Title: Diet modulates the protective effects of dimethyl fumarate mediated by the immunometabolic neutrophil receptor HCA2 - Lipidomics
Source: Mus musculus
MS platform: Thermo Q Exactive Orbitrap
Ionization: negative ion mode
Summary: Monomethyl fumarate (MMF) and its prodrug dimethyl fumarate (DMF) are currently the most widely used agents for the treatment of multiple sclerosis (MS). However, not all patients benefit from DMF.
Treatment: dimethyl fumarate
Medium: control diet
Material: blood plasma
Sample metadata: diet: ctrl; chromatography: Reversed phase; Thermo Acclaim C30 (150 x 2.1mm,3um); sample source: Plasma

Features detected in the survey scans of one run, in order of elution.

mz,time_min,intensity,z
483.7982,0.74,4.0e4,-
1553.8106,1.20,6.3e5,-
1607.8701,1.22,6.9e5,1
1563.8456,1.22,6.9e5,1
1387.7404,1.22,6.6e5,1
1476.7971,1.22,6.3e5,-
568.8382,1.22,5.3e5,-
558.8092,1.22,5.3e5,-
1521.8203,1.22,5.1e5,-
510.8800,1.22,4.9e5,-
1695.9243,1.22,4.7e5,1
1345.7143,1.22,4.4e5,-
1577.7751,1.22,4.0e5,-
1753.8771,1.22,3.3e5,-
1256.6683,1.22,3.1e5,-
1211.6387,1.22,3.0e5,1
1445.6975,1.22,2.7e5,-
1740.9541,1.22,2.7e5,-
1783.9761,1.22,2.0e5,1
442.8926,1.22,1.9e5,-
1299.6891,1.25,5.5e5,1
490.8225,1.25,4.3e5,-
546.6942,1.25,4.2e5,-
464.7307,1.25,3.7e5,-
574.7838,1.25,3.3e5,-
1390.7453,1.25,2.5e5,-
1401.6725,1.25,2.4e5,-
1167.6120,1.25,2.2e5,-
1403.6746,1.25,1.9e5,-
1755.8781,1.25,1.7e5,-
504.6292,1.28,6.9e5,-
560.5900,1.28,6.7e5,-
562.5874,1.28,6.2e5,-
442.6761,1.28,6.0e5,-
364.0233,1.28,4.5e5,-
268.8001,1.28,4.1e5,-
586.5933,1.28,3.5e5,-
536.6665,1.28,3.2e5,-
496.7681,1.28,3.1e5,-
454.7021,1.28,3.0e5,-
